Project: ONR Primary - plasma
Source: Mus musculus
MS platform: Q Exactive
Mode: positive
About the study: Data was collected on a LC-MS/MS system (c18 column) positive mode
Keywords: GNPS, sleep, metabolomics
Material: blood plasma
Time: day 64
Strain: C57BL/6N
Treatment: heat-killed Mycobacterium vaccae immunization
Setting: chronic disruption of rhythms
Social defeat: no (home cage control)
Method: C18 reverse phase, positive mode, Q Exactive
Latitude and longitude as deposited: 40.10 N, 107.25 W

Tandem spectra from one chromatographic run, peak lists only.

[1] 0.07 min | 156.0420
156.0420	97
149.9846	6
142.9666	8
131.9739	29
130.0623	6
115.9638	8
114.9647	5
113.9635	100
90.9475	25
74.0966	19
72.9373	90
50.0544	4

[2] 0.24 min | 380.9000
353.0299	6
337.0353	17
323.0189	20
308.1848	3
306.9874	3
269.0483	5
255.0321	35
244.8700	6
199.9905	100
186.9115	6
185.9585	4
160.0346	4
132.0035	7
108.9484	3
82.9448	4
80.9479	15
62.9821	23

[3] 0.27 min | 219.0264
194.9339	18
177.0609	26
177.0197	3
177.0064	13
176.9413	13
176.9237	18
159.0505	17
159.0076	4
158.9961	15
135.0064	6
134.9966	38
116.9857	76
98.9752	76
90.9766	18
85.0285	13
82.9449	100
80.9481	5
62.9821	4

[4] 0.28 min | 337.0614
337.0612	100
279.0558	17
261.0457	4
247.0663	6
233.0509	6
221.0872	6
221.0521	2
217.0559	7
204.0242	28
203.0764	15
178.0085	6
175.0452	8
164.0293	3
160.0346	3
146.0187	7
138.0524	7
132.0030	17
62.9820	4

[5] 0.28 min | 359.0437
359.0434	100
315.0531	4
301.0379	12
287.0583	17
269.0479	55
257.0483	9
255.0325	8
226.0055	4
204.0241	15
199.9903	19
189.0609	2
175.0453	2
160.0343	4
146.0188	5
138.0523	5
134.0185	5
132.0030	10
62.9820	9

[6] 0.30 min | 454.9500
438.2584	5
418.9814	8
396.9904	100
388.4708	5
331.0459	18
277.8806	5
266.2764	6
96.9219	5
80.9479	59

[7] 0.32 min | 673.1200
433.1898	6
381.0249	26
353.0315	6
337.0624	100
315.0789	60
278.2281	6
255.0339	6
247.0644	6
245.0504	5
199.9907	7
158.1141	6

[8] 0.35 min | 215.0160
215.0165	100
212.0151	46
203.0093	53
176.9389	7
176.0228	7
172.9522	24
154.9416	7
150.0080	5
114.1368	5
93.9968	5
84.9598	35
80.9479	95
67.9462	6
56.9651	11

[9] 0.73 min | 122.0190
122.0190	100
116.9662	3
113.9634	2
104.0084	2
99.0033	3
97.0075	22
90.9476	12
78.9971	2
72.9373	33
62.0216	1
59.9012	1
53.9839	1

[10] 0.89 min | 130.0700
125.9610	90
120.0235	34
107.9505	73
106.9631	10
106.9425	8
97.0077	100
89.9399	63
88.9523	13
88.9323	8
88.9082	9
86.0061	7
74.0969	8
72.9374	32
71.9522	7
71.9296	58
70.9420	27

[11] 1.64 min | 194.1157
194.1167	100
136.0466	1
135.0438	39
107.0487	1
86.0452	1
58.0655	14

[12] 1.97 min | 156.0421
156.0420	100
131.9743	42
130.0628	9
115.9639	20
114.9667	9
113.9638	83
90.9476	27
74.9376	5
74.0964	21
72.9373	84

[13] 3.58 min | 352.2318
352.2317	100
293.2016	6
292.1988	94
249.1935	33

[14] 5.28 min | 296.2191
296.2187	100
250.9395	23
237.7399	6
232.9279	27
135.1159	6
81.0701	7

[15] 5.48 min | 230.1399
230.1401	100
212.2001	4
210.9202	7
202.2164	7
192.9106	6
148.0871	7
124.0866	5
84.9598	13
58.0655	13
52.0697	3

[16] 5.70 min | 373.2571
373.2571	100
337.2517	13
336.2509	39
313.2230	11
291.9105	7
246.9171	7
83.0218	7

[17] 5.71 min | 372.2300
337.2554	7
336.2503	100
310.1494	6
287.2183	7
180.0995	11
174.0291	7
147.1785	6
95.1243	6
95.0477	6
92.8791	5
51.9705	6

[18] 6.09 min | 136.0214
136.0214	100
109.0760	6
93.0697	2
86.9704	3
83.0242	3
79.0542	3
51.0222	2

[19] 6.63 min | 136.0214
136.0214	100
111.9679	3
109.0761	7
107.0853	3
95.0602	3
93.0697	4
82.9068	3
75.9112	2
67.0543	3
53.0442	2

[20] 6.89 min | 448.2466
448.2437	100
264.0920	8
249.8354	8
225.7697	8
203.9600	8
121.9514	7

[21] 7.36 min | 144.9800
121.9660	100
103.9555	14
62.9294	19

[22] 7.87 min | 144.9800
144.9820	3
121.9660	100
103.9554	14
62.9294	18

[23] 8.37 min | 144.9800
144.9820	3
121.9660	100
103.9554	15
62.9294	19

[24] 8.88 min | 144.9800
144.9820	3
121.9661	100
103.9555	15
62.9294	18

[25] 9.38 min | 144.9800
144.9821	3
121.9660	100
103.9555	12
62.9294	18

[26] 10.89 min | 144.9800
144.9821	4
122.9647	3
121.9660	100
120.9647	5
103.9554	20
62.9294	19

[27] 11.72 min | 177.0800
177.0772	100
149.0824	6
136.0501	7
135.0667	9
134.0714	12
74.0311	5
61.9113	4
55.9100	4

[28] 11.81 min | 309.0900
309.0889	12
269.0642	7
268.0614	100
229.0147	9
228.0183	12
227.0355	14
138.9927	6
90.9766	3
